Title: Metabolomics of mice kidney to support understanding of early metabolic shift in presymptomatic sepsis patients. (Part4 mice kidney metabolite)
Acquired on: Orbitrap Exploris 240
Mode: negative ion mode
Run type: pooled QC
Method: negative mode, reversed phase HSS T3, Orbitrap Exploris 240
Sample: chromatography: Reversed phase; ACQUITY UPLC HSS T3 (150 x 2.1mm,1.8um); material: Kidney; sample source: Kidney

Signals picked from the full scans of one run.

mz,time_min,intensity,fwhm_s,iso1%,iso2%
605.298,7.37,8.5e4,3,-,-
578.279,7.37,7.5e4,3,-,-
334.190,7.38,4.9e5,3,17,34
253.192,7.38,3.5e5,3,13,-
236.096,7.38,3.3e5,3,-,-
253.051,7.38,1.6e5,3,-,-
199.098,7.38,1.5e5,5,-,-
255.062,7.38,1.1e5,3,-,-
357.196,7.38,8.6e4,3,-,-
371.255,7.38,7.1e4,3,-,-
243.036,7.39,8.2e4,4,-,-
224.027,7.40,3.4e5,3,10,-
225.025,7.40,2.6e5,3,-,-
287.198,7.40,2.6e5,3,13,-
69.493,7.40,2.3e5,2,-,-
375.933,7.40,2.1e5,3,18,42
757.381,7.40,1.9e5,3,41,-
73.491,7.40,1.1e5,3,-,-
242.038,7.40,9.9e4,3,-,-
241.073,7.40,9.8e4,3,-,-
357.966,7.40,8.9e4,3,-,-
771.360,7.40,8.7e4,3,-,-
203.082,7.40,8.0e4,4,-,-
69.605,7.40,7.6e4,3,-,-
383.966,7.40,6.4e4,3,-,-
185.082,7.42,1.2e5,4,-,-
309.101,7.43,3.8e5,3,15,-
668.385,7.43,7.0e4,3,-,-
300.026,7.46,4.1e5,4,-,-
431.030,7.46,4.0e5,3,23,13
415.954,7.46,3.7e5,3,27,14
301.023,7.46,3.2e5,3,13,-
353.013,7.46,1.1e5,3,-,-
405.925,7.46,1.1e5,3,21,35
569.317,7.47,1.9e5,3,29,-
501.330,7.47,1.9e5,3,28,-
491.301,7.47,1.2e5,3,28,38
455.324,7.47,1.1e5,3,-,-
518.320,7.47,1.0e5,3,-,-
386.230,7.48,1.0e5,3,-,-
165.979,7.49,2.0e5,3,-,-
159.103,7.49,7.7e4,3,-,-
601.340,7.50,7.2e4,3,-,-
241.039,7.51,2.2e5,3,-,-
287.044,7.51,1.5e5,3,-,-
213.113,7.51,1.2e5,3,-,-
225.150,7.51,1.0e5,3,-,-
271.155,7.53,1.9e5,3,20,-
435.958,7.53,1.8e5,3,-,-
655.368,7.53,7.5e4,2,-,-
404.186,7.54,5.0e5,3,19,-
518.179,7.54,1.8e5,3,-,-
185.118,7.54,9.1e4,3,-,-
467.182,7.54,8.5e4,2,-,-
440.163,7.54,6.6e4,3,-,-
294.065,7.54,6.6e4,3,-,-
188.951,7.55,8.5e4,3,-,-
144.962,7.55,7.5e4,3,-,-
190.949,7.55,6.4e4,3,-,-
228.160,7.56,2.6e5,3,-,-
269.046,7.56,7.3e4,3,-,-
250.976,7.58,2.1e5,3,-,-
134.988,7.58,1.1e5,3,-,-
417.213,7.58,8.8e4,3,19,-
152.035,7.58,7.4e4,3,-,-
287.150,7.58,7.1e4,4,-,-
345.155,7.59,1.2e5,3,-,-
309.101,7.60,4.5e5,3,12,-
399.977,7.64,1.0e5,4,26,-
221.082,7.64,9.8e4,3,-,-
614.414,7.65,4.6e5,3,32,-
568.408,7.65,3.9e5,3,35,-
604.385,7.65,3.4e5,3,36,31
631.404,7.65,3.3e5,3,40,-
627.391,7.65,2.5e5,3,40,-
299.198,7.67,3.4e5,3,-,-
215.129,7.68,4.3e5,3,-,-
431.229,7.68,2.2e5,3,-,-
413.191,7.68,6.9e4,3,-,-
385.163,7.68,6.5e4,11,-,-
373.045,7.69,2.7e5,4,39,21
329.085,7.69,1.9e5,3,-,-
505.049,7.69,1.2e5,5,23,-
173.118,7.71,1.1e5,6,-,-
363.042,7.71,6.4e4,3,-,-
387.099,7.72,2.0e5,3,-,-
199.134,7.72,1.6e5,4,-,-
489.973,7.72,1.1e5,10,41,-
317.037,7.72,8.4e4,3,-,-
342.101,7.72,7.3e4,3,-,-
371.104,7.72,6.7e4,3,-,-
403.945,7.73,4.7e5,3,24,47
125.873,7.73,4.6e5,3,-,-
298.047,7.73,3.4e5,3,-,-
299.043,7.73,2.2e5,3,-,-
315.058,7.73,2.0e5,3,25,-
429.051,7.73,1.8e5,3,-,-
223.028,7.73,1.7e5,3,-,-
281.027,7.73,1.4e5,3,-,-
411.979,7.73,1.1e5,3,-,-
426.952,7.73,1.1e5,5,-,-
351.034,7.73,6.7e4,4,-,-
348.220,7.75,7.5e4,3,-,-
252.916,7.76,1.6e5,9,-,-
426.968,7.76,9.3e4,3,-,-
133.907,7.76,8.4e4,10,-,-
416.207,7.76,8.3e4,3,-,-
303.913,7.77,9.0e4,10,-,-
253.144,7.78,1.2e5,3,-,-
459.980,7.79,3.1e5,3,-,-
193.087,7.80,1.0e5,2,-,-
355.029,7.82,4.5e5,3,-,-
371.958,7.82,4.3e5,3,21,-
239.060,7.82,3.1e5,3,-,-
370.003,7.82,2.9e5,3,-,-
386.931,7.82,2.7e5,3,-,-
484.915,7.82,2.7e5,3,-,-
427.989,7.82,2.6e5,3,19,-
400.973,7.82,2.6e5,3,27,-
377.946,7.82,2.3e5,3,-,-
447.980,7.82,2.3e5,3,-,-
338.984,7.82,2.2e5,3,-,-
223.028,7.82,1.9e5,3,-,-
433.964,7.82,1.7e5,3,-,-
329.029,7.82,1.3e5,3,-,-
328.955,7.82,1.3e5,3,-,-
594.217,7.82,1.2e5,3,-,-
441.940,7.82,1.2e5,2,-,-
417.961,7.82,1.1e5,3,-,-
225.008,7.82,1.0e5,2,-,-
367.919,7.82,9.6e4,2,-,-
474.886,7.82,9.3e4,2,-,-
469.929,7.82,8.7e4,3,-,-
622.249,7.82,7.4e4,3,-,-
359.974,7.82,7.0e4,3,-,-
394.964,7.83,8.7e4,3,-,-
426.993,7.83,7.9e4,3,-,-
101.934,7.84,3.0e5,30,-,-
229.145,7.86,1.2e5,3,-,-
439.888,7.86,6.8e4,73,-,-
384.935,7.86,6.4e4,76,-,-
384.861,7.87,7.2e4,71,-,-
503.989,7.89,6.8e4,7,-,-
315.181,7.90,1.0e5,3,-,-
686.752,7.90,8.4e4,66,-,-
488.238,7.91,3.8e5,3,30,-
459.980,7.91,1.5e5,3,-,-
420.251,7.91,1.2e5,3,-,-
449.952,7.91,7.9e4,3,-,-
437.241,7.91,6.9e4,3,-,-
443.949,7.92,3.2e5,3,24,-
433.920,7.92,1.1e5,3,-,-
462.889,7.92,6.4e4,3,-,-
542.822,7.93,8.3e4,70,-,-
223.901,7.93,8.2e4,24,-,-
394.889,7.94,4.1e5,84,-,-
326.903,7.95,3.6e5,86,-,-
248.960,7.97,3.1e5,84,-,-
428.070,7.97,1.9e5,3,27,27
438.098,7.97,1.8e5,3,-,-
407.169,7.97,1.2e5,3,-,-
239.067,7.97,1.0e5,4,-,-
129.976,7.97,1.0e5,86,-,-
462.877,7.97,1.0e5,48,-,-
418.041,7.97,9.9e4,3,-,-
223.134,7.97,7.6e4,3,-,-
187.861,7.97,7.2e4,60,-,-
180.067,7.98,8.6e4,3,-,-
474.997,7.98,7.6e4,7,-,-
396.891,7.99,1.0e5,78,-,-
435.206,7.99,6.8e4,3,-,-
239.129,8.02,2.9e5,3,-,-
331.249,8.02,2.7e5,3,-,-
473.996,8.02,2.6e5,7,-,-
316.948,8.02,1.1e5,77,-,-
195.139,8.02,7.9e4,3,-,-
463.967,8.03,1.0e5,7,-,-
409.930,8.04,1.2e5,3,-,-
411.928,8.04,1.0e5,2,-,-
194.082,8.04,8.8e4,3,-,-
252.916,8.05,4.8e5,3,-,-
289.934,8.05,4.6e5,3,-,-
420.841,8.05,3.9e5,3,-,-
143.936,8.05,3.9e5,3,-,-
238.937,8.05,3.3e5,3,-,-
98.939,8.05,3.1e5,3,-,-
233.931,8.05,3.1e5,3,-,-
132.923,8.05,3.0e5,6,-,-
338.874,8.05,2.9e5,3,-,-
219.951,8.05,2.9e5,3,-,-
529.802,8.05,2.8e5,3,-,-
401.993,8.05,2.6e5,3,-,-
158.908,8.05,2.6e5,49,-,-
99.926,8.05,2.4e5,7,-,-
303.913,8.05,2.3e5,12,-,-
131.951,8.05,1.9e5,3,-,-
133.907,8.05,1.9e5,48,-,-
91.912,8.05,1.8e5,53,-,-
488.828,8.05,1.7e5,3,-,-
122.894,8.05,1.6e5,7,-,-
